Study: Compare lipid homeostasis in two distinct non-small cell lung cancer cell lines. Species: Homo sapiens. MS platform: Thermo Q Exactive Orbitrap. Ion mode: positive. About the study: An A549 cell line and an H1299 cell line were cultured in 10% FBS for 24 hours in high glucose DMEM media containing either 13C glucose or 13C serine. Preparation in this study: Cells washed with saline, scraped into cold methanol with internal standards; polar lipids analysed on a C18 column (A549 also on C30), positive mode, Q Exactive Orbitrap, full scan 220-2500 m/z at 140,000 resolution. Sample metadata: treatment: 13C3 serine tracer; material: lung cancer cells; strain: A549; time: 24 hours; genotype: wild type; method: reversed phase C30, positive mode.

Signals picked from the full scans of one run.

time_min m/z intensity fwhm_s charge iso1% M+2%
26.07 781.6922 2.5e5 16 - - -
26.07 851.6208 2.5e5 9 - - -
26.07 919.8810 2.3e5 28 - - -
26.07 736.5424 2.3e5 9 - - -
26.07 937.6945 2.2e5 14 - - -
26.07 629.5608 2.1e5 15 - - -
26.07 694.7181 1.9e5 3 - - -
26.09 922.8770 2.5e5 11 - - -
26.09 1044.9569 2.3e5 7 - - -
26.09 260.1573 1.9e5 8 - - -
26.09 999.9206 1.8e5 8 - - -
26.10 894.8473 3.1e5 9 - - -
26.11 864.8388 5.7e5 9 1 83 -
26.11 646.6325 3.6e5 14 - - -
26.11 672.6122 3.6e5 50 - - -
26.11 591.5708 3.2e5 6 - - -
26.11 772.6928 2.7e5 21 - - -
26.11 554.3479 2.4e5 25 - - -
26.11 664.5099 2.0e5 15 - - -
26.13 741.5784 2.0e5 26 - - -
26.13 709.6124 1.9e5 13 - - -
26.14 217.0180 4.2e5 184 - - -
26.14 478.4021 2.3e5 11 - - -
26.16 1014.9443 6.7e5 17 1 44 -
26.16 800.7234 3.9e5 26 - - -
26.17 847.6541 2.0e5 17 - - -
26.19 793.6853 1.8e5 5 - - -
26.20 790.6827 8.0e5 9 1 57 39
26.20 696.6678 5.7e5 4 - - -
26.20 986.9127 5.3e5 6 - - -
26.20 866.8534 3.9e5 9 1 70 -
26.20 241.2272 1.9e5 5 - - -
26.21 565.5555 8.4e5 6 1 38 -
26.21 673.5893 6.4e5 10 1 53 -
26.21 818.7167 2.0e5 8 - - -
26.21 404.2440 1.8e5 5 - - -
26.23 838.8223 8.5e5 6 1 55 -
26.23 987.9168 8.3e5 13 1 97 -
26.23 820.7130 2.3e5 8 - - -
26.24 1082.9455 7.4e5 6 1 85 -
26.24 726.6869 5.1e5 28 - - -
26.24 1062.9445 1.8e5 7 - - -
26.26 1108.9617 5.1e5 18 - - -
26.26 962.7356 2.3e5 45 - - -
26.26 331.2166 2.1e5 48 - - -
26.26 851.6195 2.1e5 9 - - -
26.27 1110.9694 3.9e5 22 - - -
26.27 741.5785 1.8e5 8 - - -
26.28 757.6964 1.8e5 7 - - -
26.31 1056.9251 4.5e5 6 1 80 80
26.33 1109.9652 5.0e5 5 - - -
26.33 1014.9176 3.3e5 5 - - -
26.33 673.5292 2.4e5 66 - - -
26.33 593.5686 2.0e5 20 - - -
26.33 408.3102 2.0e5 14 - - -
26.33 399.3468 1.8e5 19 - - -
26.36 1111.9715 2.6e5 11 - - -
26.36 551.2408 2.6e5 14 - - -
26.36 651.6667 2.0e5 48 - - -
26.37 1084.9499 5.0e5 14 1 67 -
26.37 452.2430 2.3e5 27 - - -
26.37 241.2273 2.1e5 7 - - -
26.38 424.2117 1.8e5 13 - - -
26.43 772.6944 4.4e5 8 1 66 -
26.43 726.6120 2.0e5 13 - - -
26.43 433.3304 1.9e5 27 - - -
26.46 1036.9272 3.0e5 4 - - -
26.46 739.6007 2.8e5 4 - - -
26.46 441.2975 2.3e5 29 - - -
26.46 635.4896 2.1e5 10 - - -
26.47 716.6011 2.4e5 9 - - -
26.47 647.5712 2.1e5 5 - - -
26.47 1038.9397 2.1e5 37 - - -
26.47 1044.9564 2.0e5 15 - - -
26.48 640.5854 7.6e5 53 - - -
26.48 495.2746 4.3e5 5 - - -
26.48 418.3314 4.0e5 31 - - -
26.48 811.7041 3.7e5 6 - - -
26.48 1015.9201 3.5e5 6 - - -
26.48 763.7042 2.5e5 15 - - -
26.48 356.2276 2.5e5 14 - - -
26.48 919.8806 2.4e5 17 - - -
26.48 275.1639 2.3e5 11 - - -
26.48 723.7088 2.3e5 12 - - -
26.48 847.6544 2.2e5 12 - - -
26.48 797.7231 2.2e5 24 - - -
26.48 537.5060 2.1e5 49 - - -
26.48 492.4044 2.1e5 62 - - -
26.48 1000.9270 2.1e5 19 - - -
26.48 1064.9578 1.8e5 7 - - -
26.50 781.6923 2.9e5 51 - - -
26.50 732.5466 2.6e5 12 - - -
26.50 433.3431 2.2e5 43 - - -
26.50 664.5101 2.0e5 12 - - -
26.50 609.5930 2.0e5 28 - - -
26.51 390.0680 2.0e5 32 - - -
26.51 922.8795 2.0e5 10 - - -
26.51 367.2688 1.9e5 6 - - -
26.57 284.2946 3.0e5 41 - - -
26.57 720.6239 1.9e5 10 - - -
26.58 273.0967 2.2e5 56 - - -
26.60 974.9112 4.1e5 8 1 72 40
26.60 722.5266 2.0e5 12 - - -
26.63 432.2741 5.0e5 57 - - -
26.63 996.9127 2.3e5 29 - - -
26.64 1056.9259 6.3e5 8 1 70 61
26.64 368.3886 2.9e5 14 - - -
26.64 396.4199 1.9e5 5 - - -
26.64 801.7263 1.8e5 15 - - -
26.65 399.1778 2.0e5 13 - - -
26.65 465.4045 1.8e5 17 - - -
26.67 697.5881 2.3e5 71 - - -
26.68 548.9282 1.8e5 22 - - -
26.71 585.5362 2.0e5 6 - - -
26.72 791.7349 2.5e5 27 - - -
26.72 710.5173 2.4e5 9 - - -
26.72 679.6700 2.1e5 18 - - -
26.74 741.5775 1.9e5 35 - - -
26.75 1062.9420 2.9e5 5 1 100 -
26.75 789.6121 2.4e5 21 - - -
26.75 776.6848 2.0e5 29 - - -
26.80 674.5051 2.1e5 8 - - -
26.81 1036.9270 4.1e5 9 1 66 -
26.81 695.6426 3.4e5 8 - - -
26.81 816.7189 2.4e5 37 - - -
26.82 554.3484 2.2e5 43 - - -
26.82 331.2165 1.8e5 27 - - -
26.84 998.9226 2.2e5 11 - - -
26.85 921.7001 2.9e5 18 - - -
26.87 1064.9537 2.1e5 10 - - -
26.87 1026.9531 2.1e5 21 - - -
26.87 724.7295 2.1e5 20 - - -
26.87 542.3385 2.0e5 54 - - -
26.87 1008.9630 1.8e5 8 - - -
26.88 712.6423 2.5e5 87 - - -
26.88 705.6610 2.2e5 13 - - -
26.89 773.7304 2.6e5 15 - - -
26.89 402.3568 2.5e5 20 - - -
26.89 643.6047 2.4e5 30 - - -
26.89 905.6982 2.2e5 38 - - -
26.89 709.6133 1.9e5 8 - - -
26.91 996.9133 2.2e5 14 - - -
26.94 922.8795 2.4e5 18 - - -
26.94 1112.9797 2.3e5 5 - - -
26.94 466.3799 1.8e5 14 - - -
26.95 1016.9589 7.1e5 9 1 74 -
26.95 498.2853 2.1e5 32 - - -
26.95 635.4895 1.8e5 6 - - -
26.96 483.2716 2.1e5 31 - - -
26.96 797.7226 2.0e5 4 - - -
26.96 241.2273 1.9e5 7 - - -
26.96 919.8812 1.8e5 12 - - -
26.98 743.7208 2.0e5 21 - - -
26.98 566.0860 1.9e5 9 - - -
26.98 577.9490 1.9e5 12 - - -
26.98 674.5059 1.8e5 4 - - -
26.99 490.3842 2.8e5 6 - - -
27.01 1008.9637 2.3e5 14 - - -
27.01 439.2117 1.9e5 31 - - -
27.02 1084.9607 2.9e5 8 - - -
27.04 606.4682 2.7e5 25 2 61 -
27.04 851.6220 2.0e5 20 - - -
27.05 724.7292 2.3e5 8 - - -
27.05 690.6414 2.0e5 21 - - -
27.06 1040.9642 3.4e5 27 - - -
27.06 820.7137 2.9e5 7 - - -
27.06 757.6987 2.6e5 11 - - -
27.06 755.7425 2.1e5 11 - - -
27.06 677.6926 2.1e5 13 - - -
27.08 818.7158 3.4e5 7 - - -
27.09 801.7269 2.3e5 22 - - -
27.09 399.1777 2.0e5 28 - - -
27.09 817.7217 1.9e5 14 - - -
27.11 1312.1938 2.7e5 16 - - -
27.11 786.7442 2.3e5 43 - - -
27.11 813.7172 2.1e5 25 - - -
27.12 715.6341 3.2e5 60 - - -
27.12 694.4961 2.3e5 10 - - -
27.12 716.6014 1.9e5 6 - - -
27.12 443.1829 1.8e5 17 - - -
27.14 626.5909 4.6e5 26 - - -
27.15 427.2091 2.4e5 48 - - -
27.16 799.7387 2.5e5 24 - - -
27.16 387.3451 1.9e5 77 - - -
27.19 990.9388 9.4e5 22 1 62 30
27.19 695.6941 2.4e5 41 - - -
27.19 1044.9569 2.2e5 12 - - -
27.19 815.7359 2.2e5 7 - - -
27.19 797.7234 1.8e5 9 - - -
27.23 816.7182 2.4e5 26 - - -
27.23 283.1750 1.9e5 18 - - -
27.26 696.6482 2.1e5 18 - - -
27.26 548.9287 2.0e5 17 - - -
27.29 1111.9807 3.8e5 8 1 87 -
27.29 1002.9430 2.7e5 16 - - -
27.31 574.3166 9.5e5 329 - - -
27.33 786.7445 2.3e5 20 - - -
27.35 1110.9774 5.6e5 9 - - -
27.35 1113.9824 2.7e5 7 - - -
27.35 905.6992 2.3e5 8 - - -
